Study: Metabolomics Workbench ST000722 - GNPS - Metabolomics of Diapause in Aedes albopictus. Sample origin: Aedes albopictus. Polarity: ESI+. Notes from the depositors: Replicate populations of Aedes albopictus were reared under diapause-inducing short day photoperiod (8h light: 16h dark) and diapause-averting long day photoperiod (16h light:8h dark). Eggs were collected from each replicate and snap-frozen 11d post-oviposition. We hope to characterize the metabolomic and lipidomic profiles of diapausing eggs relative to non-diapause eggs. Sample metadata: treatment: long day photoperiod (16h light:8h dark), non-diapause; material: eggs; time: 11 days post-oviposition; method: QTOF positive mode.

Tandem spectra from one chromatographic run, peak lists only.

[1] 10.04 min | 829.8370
1. (547.4651, 27)
2. (549.4724, 7)
3. (573.4984, 10)
4. (574.4813, 7)
5. (575.5005, 43)
6. (775.8022, 13)
7. (793.8184, 65)
8. (794.8174, 10)
9. (811.8287, 76)
10. (812.8190, 7)
11. (812.8422, 3)
12. (825.7017, 23)
13. (827.0536, 4)
14. (829.8377, 100)

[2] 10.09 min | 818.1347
1. (519.4426, 10)
2. (545.4529, 6)
3. (547.4733, 100)
4. (549.4968, 4)
5. (573.5029, 4)
6. (575.4966, 18)
7. (577.5283, 3)

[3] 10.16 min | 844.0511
1. (545.4551, 12)
2. (547.4752, 42)
3. (548.4752, 6)
4. (571.4863, 5)
5. (573.4859, 100)
6. (600.5213, 7)
7. (601.5164, 11)
8. (790.8027, 6)
9. (807.8363, 9)
10. (808.8066, 13)
11. (825.8807, 15)
12. (826.6958, 10)
13. (827.6968, 17)
14. (827.7308, 10)

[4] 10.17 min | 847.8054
1. (547.4709, 54)
2. (548.4743, 67)
3. (549.4863, 38)
4. (550.4899, 48)
5. (573.4870, 42)
6. (574.4902, 60)
7. (575.5012, 77)
8. (576.5046, 100)
9. (578.5177, 5)
10. (602.5239, 6)
11. (603.5354, 17)
12. (604.5381, 36)
13. (830.7321, 37)
14. (845.0591, 6)

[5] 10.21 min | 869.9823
1. (269.2264, 13)
2. (311.2613, 15)
3. (547.4766, 18)
4. (548.4670, 17)
5. (548.4923, 12)
6. (549.4811, 100)
7. (549.5087, 25)
8. (550.4954, 17)
9. (551.4979, 37)
10. (597.4716, 20)
11. (597.4904, 17)
12. (599.5046, 32)
13. (852.7145, 13)
14. (853.6974, 12)

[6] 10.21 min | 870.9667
1. (203.1794, 5)
2. (269.2267, 6)
3. (287.2361, 9)
4. (311.2570, 5)
5. (313.2734, 12)
6. (549.4861, 100)
7. (551.5004, 48)
8. (571.4696, 11)
9. (573.4936, 13)
10. (575.5021, 11)
11. (577.5199, 6)
12. (597.4869, 55)
13. (599.5021, 45)
14. (853.7224, 40)

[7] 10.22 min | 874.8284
1. (573.4875, 41)
2. (574.4907, 88)
3. (575.4951, 100)
4. (576.5054, 85)
5. (577.5095, 87)
6. (578.5228, 16)
7. (579.5251, 17)
8. (599.5049, 9)
9. (600.5077, 33)
10. (601.5147, 62)
11. (602.5220, 82)
12. (603.5251, 92)
13. (839.7430, 13)
14. (857.7512, 80)

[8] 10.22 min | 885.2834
1. (287.2395, 7)
2. (563.5020, 59)
3. (564.5070, 27)
4. (577.5118, 9)
5. (580.8278, 31)
6. (581.8364, 21)
7. (585.4971, 9)
8. (602.5267, 7)
9. (611.5012, 6)
10. (612.8868, 16)
11. (613.5159, 9)
12. (613.8836, 7)
13. (868.7469, 13)
14. (885.2885, 100)

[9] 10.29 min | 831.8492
1. (313.2739, 3)
2. (501.4696, 3)
3. (547.4739, 4)
4. (549.4870, 94)
5. (551.5017, 5)
6. (575.5018, 97)
7. (577.5193, 100)
8. (603.5385, 4)
9. (777.8180, 4)
10. (795.8370, 17)
11. (813.7379, 5)
12. (813.8458, 22)
13. (814.8470, 3)
14. (831.8473, 32)

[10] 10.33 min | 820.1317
1. (521.4537, 12)
2. (547.4760, 79)
3. (548.4719, 31)
4. (549.4853, 100)
5. (575.4936, 6)
6. (577.5045, 6)
7. (577.5521, 9)
8. (803.7060, 6)

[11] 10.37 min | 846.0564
1. (547.4771, 55)
2. (548.4758, 9)
3. (549.4823, 9)
4. (572.4783, 3)
5. (573.4858, 30)
6. (574.4897, 27)
7. (575.5029, 100)
8. (576.5278, 4)
9. (828.7181, 5)
10. (829.7331, 6)

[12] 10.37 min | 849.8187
1. (547.4726, 14)
2. (548.4758, 25)
3. (549.4863, 61)
4. (550.4892, 78)
5. (551.5023, 16)
6. (552.5076, 26)
7. (575.5020, 70)
8. (576.5055, 100)
9. (577.5165, 64)
10. (578.5201, 87)
11. (604.5393, 6)
12. (606.5546, 5)
13. (832.7489, 17)
14. (847.0667, 5)

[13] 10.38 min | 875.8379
1. (265.2524, 6)
2. (339.2898, 4)
3. (573.4894, 7)
4. (574.4927, 14)
5. (575.5020, 81)
6. (576.5057, 100)
7. (577.5173, 32)
8. (578.5201, 41)
9. (601.5191, 33)
10. (602.5224, 48)
11. (603.5338, 51)
12. (604.5370, 76)
13. (858.7648, 39)
14. (873.0027, 6)

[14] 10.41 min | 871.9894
1. (550.4832, 35)
2. (550.5065, 47)
3. (551.5052, 45)
4. (573.4738, 50)
5. (573.4968, 100)
6. (574.4905, 32)
7. (575.5059, 95)
8. (599.5015, 82)
9. (600.5190, 25)
10. (601.5165, 79)
11. (784.5786, 26)
12. (836.7221, 23)
13. (854.7444, 97)
14. (855.7411, 64)

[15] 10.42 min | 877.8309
1. (574.4910, 5)
2. (575.4995, 22)
3. (576.5058, 67)
4. (577.5089, 100)
5. (578.5131, 89)
6. (579.5245, 37)
7. (580.5276, 27)
8. (601.5183, 4)
9. (602.5212, 20)
10. (603.5268, 42)
11. (604.5327, 54)
12. (605.5414, 52)
13. (606.5438, 46)
14. (860.7720, 23)

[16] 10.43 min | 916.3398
1. (610.8739, 10)
2. (611.8802, 73)
3. (612.8867, 69)
4. (613.8927, 34)
5. (614.8973, 4)
6. (916.3419, 100)

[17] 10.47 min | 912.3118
1. (591.5383, 5)
2. (606.8448, 2)
3. (607.8551, 18)
4. (608.8618, 22)
5. (609.8691, 19)
6. (610.8730, 13)
7. (611.8802, 10)
8. (612.8858, 6)
9. (613.5179, 1)
10. (613.8974, 3)
11. (625.5211, 1)
12. (905.7559, 1)
13. (912.3193, 100)

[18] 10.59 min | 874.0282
1. (184.0725, 5)
2. (263.2397, 4)
3. (573.4881, 28)
4. (574.4903, 51)
5. (575.5069, 100)
6. (576.5040, 43)
7. (577.5150, 12)
8. (599.4995, 6)
9. (600.5181, 5)
10. (601.5175, 31)
11. (602.5241, 59)
12. (603.5383, 43)
13. (856.7568, 16)

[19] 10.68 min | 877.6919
1. (547.4711, 5)
2. (548.4751, 8)
3. (575.5028, 28)
4. (576.5062, 47)
5. (577.5170, 75)
6. (578.5198, 100)
7. (579.5313, 5)
8. (580.5367, 10)
9. (603.5335, 46)
10. (604.5369, 77)
11. (605.5500, 25)
12. (606.5520, 48)
13. (634.5844, 8)
14. (860.7772, 12)

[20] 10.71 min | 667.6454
1. (367.3379, 3)
2. (368.3398, 4)
3. (369.3523, 72)
4. (370.3560, 100)

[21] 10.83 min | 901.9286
1. (601.5209, 48)
2. (602.5186, 100)
3. (603.5358, 33)
4. (604.5380, 40)
5. (884.7592, 7)
6. (884.7887, 11)

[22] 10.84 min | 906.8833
1. (548.4759, 14)
2. (575.5049, 16)
3. (576.5079, 45)
4. (577.5107, 45)
5. (603.5356, 20)
6. (604.5392, 60)
7. (605.5449, 83)
8. (606.5540, 94)
9. (607.5574, 100)
10. (608.5704, 13)
11. (609.5728, 15)
12. (633.5786, 29)
13. (634.5865, 49)
14. (635.5894, 60)

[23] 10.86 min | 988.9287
1. (88.1127, 2)
2. (102.1275, 14)
3. (953.9196, 1)
4. (988.9222, 100)

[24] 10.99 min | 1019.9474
1. (369.3510, 13)
2. (937.8209, 88)
3. (1019.9391, 100)

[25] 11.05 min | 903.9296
1. (602.5252, 5)
2. (603.5352, 53)
3. (604.5383, 100)
4. (605.5480, 5)
5. (606.5591, 7)
6. (886.8105, 4)

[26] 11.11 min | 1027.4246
1. (633.9266, 10)
2. (634.9341, 100)
3. (635.9334, 13)
4. (760.0203, 18)
5. (926.8085, 6)
6. (926.8589, 3)
7. (1027.4277, 95)

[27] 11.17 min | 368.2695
1. (88.1128, 100)
2. (89.1156, 47)
3. (90.1193, 9)
4. (322.3038, 3)
5. (323.3131, 8)
6. (368.2721, 58)

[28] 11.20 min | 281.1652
1. (122.0325, 3)
2. (149.0222, 56)
3. (150.0248, 81)
4. (151.0278, 100)
5. (205.0828, 6)
6. (206.0889, 10)
7. (207.0925, 25)
8. (281.1658, 27)

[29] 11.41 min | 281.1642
1. (122.0327, 5)
2. (123.0347, 3)
3. (149.0224, 54)
4. (150.0247, 80)
5. (151.0276, 100)
6. (205.0832, 3)
7. (206.0881, 10)
8. (207.0894, 16)
9. (281.1641, 23)

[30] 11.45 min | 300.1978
1. (71.0870, 7)
2. (88.1093, 4)
3. (88.1179, 7)
4. (140.0644, 38)
5. (239.9979, 46)
6. (247.1578, 6)
7. (247.2277, 12)
8. (265.1772, 6)
9. (265.2192, 19)
10. (265.2524, 58)
11. (283.1949, 27)
12. (283.2329, 27)
13. (283.2598, 100)
